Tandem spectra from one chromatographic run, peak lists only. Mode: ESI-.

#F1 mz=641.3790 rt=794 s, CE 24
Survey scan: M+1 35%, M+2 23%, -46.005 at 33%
m/z	Abundance
61.9870	39
108.0959	40
119.9448	44
197.1581	38
209.0503	42
217.9845	49
224.9716	44
463.2740	100
464.2681	49
505.3203	62
524.1851	46
639.0627	48

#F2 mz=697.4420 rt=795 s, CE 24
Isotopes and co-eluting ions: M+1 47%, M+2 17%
m/z	Abundance
92.0742	26
207.0970	23
268.8134	25
301.0369	27
505.3195	100
506.3215	39
638.4190	30

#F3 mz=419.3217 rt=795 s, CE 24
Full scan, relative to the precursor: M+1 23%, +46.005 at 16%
m/z	Abundance
59.0124	100
61.9867	38
72.8759	37
146.9649	51

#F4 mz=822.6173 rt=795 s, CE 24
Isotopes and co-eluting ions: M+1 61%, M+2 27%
m/z	Abundance
61.9870	100
92.0765	5
110.8552	3
196.0603	4
428.5246	4

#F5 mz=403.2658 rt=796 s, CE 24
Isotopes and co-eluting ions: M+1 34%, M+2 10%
m/z	Abundance
61.9870	46
70.9490	17
131.1551	21
269.0340	30
403.2635	100

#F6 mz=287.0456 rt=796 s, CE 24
m/z	Abundance
59.0125	23
61.9870	23
154.9467	100
180.7975	15
239.7609	16
285.2729	24

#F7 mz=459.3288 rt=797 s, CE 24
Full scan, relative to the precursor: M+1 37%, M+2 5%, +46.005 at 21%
m/z	Abundance
51.0374	5
61.9870	3
147.1296	2
178.1455	2
441.3868	3
459.3283	100

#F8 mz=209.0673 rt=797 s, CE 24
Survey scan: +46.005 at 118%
m/z	Abundance
61.9870	40
70.9325	11
76.9688	39
90.9225	14
91.9305	15
119.9231	25
119.9617	50
127.0002	30
163.9520	17
164.8945	21
191.0567	38
207.0121	50
209.0666	100

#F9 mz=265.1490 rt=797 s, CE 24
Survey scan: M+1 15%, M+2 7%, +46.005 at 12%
m/z	Abundance
55.0187	10
61.9869	35
92.0716	14
92.0765	12
96.9591	15
117.0886	11
139.8329	10
238.1913	10
265.1483	100

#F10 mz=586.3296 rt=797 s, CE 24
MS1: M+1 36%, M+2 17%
m/z	Abundance
52.0171	7
53.9616	9
61.9871	100
70.0930	8
92.0759	24
184.7786	9
233.8011	9
255.2335	13
272.9655	10
472.6635	10

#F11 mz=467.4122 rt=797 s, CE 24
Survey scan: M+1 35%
m/z	Abundance
59.0125	22
61.9870	77
83.0490	100
92.0738	29
158.9903	27
262.0171	25
298.1548	26
350.7734	28

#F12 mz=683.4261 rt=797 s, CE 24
m/z	Abundance
61.9870	100
92.0746	10
101.8997	9
203.0766	8
398.6805	10
421.2291	9
505.3238	51
505.7022	8
506.3178	19
638.4265	12

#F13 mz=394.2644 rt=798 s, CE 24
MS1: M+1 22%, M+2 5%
m/z	Abundance
56.9225	7
59.0125	99
61.9869	52
98.8543	8
111.9398	8
311.1696	72
312.1719	10
325.1850	100

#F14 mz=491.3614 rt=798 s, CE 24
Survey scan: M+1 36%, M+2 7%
m/z	Abundance
61.9869	55
92.0751	100
311.1700	68
325.1845	95

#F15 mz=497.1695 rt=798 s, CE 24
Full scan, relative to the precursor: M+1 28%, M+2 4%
m/z	Abundance
61.9870	16
92.0760	34
115.8928	19
146.9657	21
171.9833	44
191.0726	23
247.8889	20
368.9396	23
468.8165	26
497.1681	100

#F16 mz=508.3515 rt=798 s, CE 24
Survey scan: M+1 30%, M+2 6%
m/z	Abundance
59.0124	57
61.9870	100
65.0718	6
87.9222	8
146.9649	11
203.1784	7
248.1104	7
282.0551	7
301.2144	8
325.1841	9

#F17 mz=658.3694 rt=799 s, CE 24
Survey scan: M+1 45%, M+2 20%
m/z	Abundance
61.9870	100
115.0288	5
165.2108	6
418.7542	7

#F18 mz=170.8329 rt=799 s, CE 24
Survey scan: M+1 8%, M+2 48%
m/z	Abundance
59.0126	15
61.9869	12
71.0492	3
83.0236	3
89.0230	8
125.8916	8
127.1118	11
134.8647	5
143.9574	2
167.9139	3
168.8358	23
168.9889	6
169.1222	3
170.8327	100

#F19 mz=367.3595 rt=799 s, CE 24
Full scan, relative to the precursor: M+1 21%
m/z	Abundance
61.9870	26
145.0228	9
146.9660	11
283.2653	10
297.1538	18
298.1570	11
320.0145	8
367.3596	100

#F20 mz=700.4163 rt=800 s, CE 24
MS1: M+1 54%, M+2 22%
m/z	Abundance
61.9870	100
65.8973	6
72.8877	5
92.0744	7
99.1005	6
217.1636	6
281.2509	7
367.0179	6
612.5010	7

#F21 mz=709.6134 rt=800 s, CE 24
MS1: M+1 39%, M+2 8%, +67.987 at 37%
m/z	Abundance
55.0005	7
61.9870	100
92.0723	12
113.0776	7
146.9653	8
277.1458	9
381.0250	8
552.7454	9
596.6530	10
616.4528	9

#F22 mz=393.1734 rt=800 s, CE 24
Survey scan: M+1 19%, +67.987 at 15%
m/z	Abundance
59.0125	100
60.0158	3
61.9870	8
299.8826	2
311.1696	17
312.1735	2
325.1849	22
326.1888	5

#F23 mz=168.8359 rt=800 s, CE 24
m/z	Abundance
59.0124	18
61.9870	61
83.0238	68
84.0270	5
90.9225	4
92.0749	8
124.9578	4
168.8357	100

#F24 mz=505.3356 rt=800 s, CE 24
m/z	Abundance
59.0125	100
61.9870	3
300.7402	3
339.2018	4
445.3539	9
459.3264	18
460.3322	7
462.3022	3

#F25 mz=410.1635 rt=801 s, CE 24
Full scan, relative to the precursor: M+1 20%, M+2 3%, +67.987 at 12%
m/z	Abundance
61.9871	16
143.8755	8
163.0863	8
288.7155	10
307.1516	8
325.1852	100
326.1887	30
406.4689	8

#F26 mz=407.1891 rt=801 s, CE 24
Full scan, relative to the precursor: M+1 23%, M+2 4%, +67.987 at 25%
m/z	Abundance
61.9869	15
97.9068	9
178.8709	10
186.1516	10
275.2178	11
303.7082	11
325.1855	71
339.1996	100
340.2017	19

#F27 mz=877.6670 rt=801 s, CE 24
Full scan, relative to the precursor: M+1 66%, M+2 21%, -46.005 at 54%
m/z	Abundance
61.9870	96
92.0760	100
115.9196	43
213.8817	39
259.7880	49
291.8935	47
699.5660	83
700.5648	55
724.0197	46
831.6584	87

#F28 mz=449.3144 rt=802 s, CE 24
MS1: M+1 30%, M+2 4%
m/z	Abundance
61.9868	88
92.0747	100
121.9434	43
145.1173	42
255.7173	52
324.8089	46

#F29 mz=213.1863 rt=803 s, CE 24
m/z	Abundance
51.9798	5
57.9386	5
59.0123	12
61.9871	44
92.0736	15
98.0818	6
121.1002	6
124.9576	10
168.9883	12
180.0332	18
197.9921	9
213.1859	100

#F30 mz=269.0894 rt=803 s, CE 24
m/z	Abundance
59.0125	100
61.9870	15
142.0595	9

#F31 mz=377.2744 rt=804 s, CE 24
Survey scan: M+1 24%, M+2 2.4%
m/z	Abundance
55.9538	75
92.0719	100
92.0771	70
112.9150	91
151.0395	65
290.1132	75
290.9429	80

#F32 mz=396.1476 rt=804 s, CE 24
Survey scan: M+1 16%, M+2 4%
m/z	Abundance
61.9870	27
92.0710	7
92.0762	12
146.9657	6
222.2178	6
311.1693	100
312.1743	21
326.1884	6
339.2013	17

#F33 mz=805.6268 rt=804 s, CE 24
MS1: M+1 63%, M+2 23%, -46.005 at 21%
m/z	Abundance
70.9303	10
92.0751	36
143.1782	13
165.0449	14
255.2340	24
281.2498	48
282.2535	17
571.0955	15
577.8234	15
627.5234	100
628.5245	49
759.6284	28
760.6219	28

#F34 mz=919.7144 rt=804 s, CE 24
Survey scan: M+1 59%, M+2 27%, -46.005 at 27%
m/z	Abundance
73.0946	19
92.0739	29
109.9877	23
115.9196	37
122.1470	21
158.9748	54
272.2469	24
315.8154	23
323.8160	22
741.6057	100
742.6064	56
753.2951	30
873.6989	32

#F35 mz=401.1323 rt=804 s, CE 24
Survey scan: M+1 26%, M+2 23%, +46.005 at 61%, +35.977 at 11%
m/z	Abundance
61.9870	31
70.9222	17
87.8796	17
157.1124	21
260.1761	19
269.0345	100
270.0366	25
283.2862	19
339.1995	27

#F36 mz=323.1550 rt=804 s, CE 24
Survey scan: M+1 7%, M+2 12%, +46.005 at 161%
m/z	Abundance
61.9869	34
77.9713	17
82.0745	17
92.8858	16
119.9456	20
255.2339	26
323.1533	100

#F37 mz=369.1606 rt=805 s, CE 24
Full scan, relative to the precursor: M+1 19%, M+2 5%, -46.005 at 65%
m/z	Abundance
61.9869	90
167.8448	26
168.8797	24
230.0329	26
287.1316	26
311.1701	95
312.1693	28
367.3589	100

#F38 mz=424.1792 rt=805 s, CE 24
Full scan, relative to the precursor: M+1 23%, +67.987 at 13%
m/z	Abundance
59.9184	10
61.9870	33
74.0765	10
83.0487	10
92.0763	20
325.1866	16
339.2007	100
340.2034	40
348.7458	13

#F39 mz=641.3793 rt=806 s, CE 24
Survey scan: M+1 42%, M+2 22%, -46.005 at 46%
m/z	Abundance
92.0732	90
164.1339	36
214.0620	36
223.0489	32
381.3217	34
463.2759	94
505.3225	100
595.3720	58

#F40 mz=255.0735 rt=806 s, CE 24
m/z	Abundance
253.2171	100

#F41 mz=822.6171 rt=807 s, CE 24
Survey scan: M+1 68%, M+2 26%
m/z	Abundance
61.9870	100
98.1314	3
209.8821	5
628.5170	5

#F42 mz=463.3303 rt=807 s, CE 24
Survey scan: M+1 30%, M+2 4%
m/z	Abundance
59.0125	100
61.9870	48
63.9626	6
168.1562	8
201.8347	7
290.1992	8
298.3216	7
311.1699	9
346.8443	7
461.3387	11

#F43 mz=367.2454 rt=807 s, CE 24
m/z	Abundance
61.9869	100
95.8593	28
283.2642	48

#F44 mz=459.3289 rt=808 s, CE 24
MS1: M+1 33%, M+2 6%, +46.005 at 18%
m/z	Abundance
51.0374	4
106.0221	3
120.0836	3
146.9660	3
364.3333	3
459.3281	100

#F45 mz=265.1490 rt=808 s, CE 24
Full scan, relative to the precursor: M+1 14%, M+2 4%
m/z	Abundance
61.9870	24
63.0943	7
92.0733	13
96.9588	13
112.9845	10
139.0293	8
214.8548	8
232.2601	10
265.1487	100

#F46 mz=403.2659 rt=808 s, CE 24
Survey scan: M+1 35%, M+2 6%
m/z	Abundance
61.9868	35
64.0228	16
92.0753	38
144.8859	15
252.0489	15
269.0350	31
270.0342	27
290.8062	19
403.2633	100

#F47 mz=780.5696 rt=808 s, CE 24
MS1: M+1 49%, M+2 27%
m/z	Abundance
61.9870	100
75.0011	9
146.9655	10
389.0042	14
731.4176	11

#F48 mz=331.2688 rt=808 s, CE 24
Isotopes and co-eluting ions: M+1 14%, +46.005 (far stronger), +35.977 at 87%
m/z	Abundance
92.0725	32
105.9967	21
112.9841	25
331.2687	100

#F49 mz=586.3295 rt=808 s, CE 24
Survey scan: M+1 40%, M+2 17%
m/z	Abundance
61.9870	100
80.9406	9
92.0738	26
146.9658	11
154.1700	10
255.2349	15
304.8256	11
426.8263	10
441.2217	11

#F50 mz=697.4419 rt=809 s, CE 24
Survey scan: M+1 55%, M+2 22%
m/z	Abundance
61.9870	30
182.1636	24
240.2622	22
255.7935	22
378.7146	23
505.3221	100
574.3864	23
638.4125	25

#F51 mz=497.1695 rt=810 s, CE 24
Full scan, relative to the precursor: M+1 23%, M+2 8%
m/z	Abundance
55.9158	12
61.9871	21
62.0261	14
92.0720	17
92.0766	20
138.1656	15
171.9829	40
215.1400	16
244.1177	17
322.8738	17
497.1675	100

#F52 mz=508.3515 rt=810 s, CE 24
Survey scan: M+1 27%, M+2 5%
m/z	Abundance
59.0125	72
61.9870	100
92.0754	18
450.5507	10

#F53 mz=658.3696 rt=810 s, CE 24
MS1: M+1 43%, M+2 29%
m/z	Abundance
61.9870	100
71.0017	6
146.9651	8
370.2615	8

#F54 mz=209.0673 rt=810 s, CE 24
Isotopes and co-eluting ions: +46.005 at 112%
m/z	Abundance
59.0123	21
59.0489	12
61.9870	44
76.9687	28
89.9240	14
90.9225	15
91.9302	16
92.0740	30
119.9616	46
127.0003	18
128.0344	17
136.8370	12
161.9356	15
163.9514	14
164.8951	28
177.8593	18
191.0563	34
207.0126	46
209.0664	100

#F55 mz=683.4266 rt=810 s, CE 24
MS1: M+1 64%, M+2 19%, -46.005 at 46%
m/z	Abundance
61.9870	54
68.9141	17
73.9932	15
83.0489	47
92.0736	63
307.1725	20
461.8371	19
505.3234	100
506.3190	37
577.7271	23
637.4119	33

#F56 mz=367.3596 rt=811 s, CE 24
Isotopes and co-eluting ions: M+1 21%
m/z	Abundance
61.9869	3
73.0667	2
92.0728	2
156.9078	2
252.8743	2
283.2656	2
298.1572	2
367.3589	100

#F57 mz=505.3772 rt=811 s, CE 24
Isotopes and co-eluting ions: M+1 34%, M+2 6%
m/z	Abundance
59.0125	100
129.9754	4
339.2002	6
376.6765	3
396.9017	3
426.1362	3
445.3535	5
446.3587	3
459.3260	18
460.3340	5
461.6781	3

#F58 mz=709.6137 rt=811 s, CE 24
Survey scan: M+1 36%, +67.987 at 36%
m/z	Abundance
61.9871	100
92.0740	8
151.8611	6
277.9326	6
590.5057	6
611.6732	5
699.8489	6

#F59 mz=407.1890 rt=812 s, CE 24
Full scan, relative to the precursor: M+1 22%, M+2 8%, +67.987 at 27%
m/z	Abundance
61.9868	15
196.8090	11
221.9911	12
287.2346	12
325.1853	62
326.1888	24
339.2007	100
340.2043	23

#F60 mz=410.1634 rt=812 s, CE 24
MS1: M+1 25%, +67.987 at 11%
m/z	Abundance
58.9867	6
61.9870	24
72.0601	7
286.2207	8
325.1841	100
326.1902	17
327.1834	11
350.9060	9
402.3034	11
410.1619	11

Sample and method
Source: Homo sapiens
Mass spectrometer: Thermo Q Exactive Orbitrap
Study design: Untargeted lipidomics of three human cell types (THP1, K562 and mobilized peripheral blood CD34+ cells) at baseline, focusing on phospholipids relevant to endosomal antiviral immunity. The design compares cell types, each with three replicates, in both ionisation polarities.
Preparation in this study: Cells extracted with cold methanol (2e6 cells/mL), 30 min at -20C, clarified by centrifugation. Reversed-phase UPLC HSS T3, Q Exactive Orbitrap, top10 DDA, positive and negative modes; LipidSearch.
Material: cultured cells
Strain: mobilized peripheral blood CD34+ cells
This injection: group: mPB-CD34+; chromatography: Reversed phase; ACQUITY UPLC HSS T3 (150 x 2.1mm,1.8um)
Project: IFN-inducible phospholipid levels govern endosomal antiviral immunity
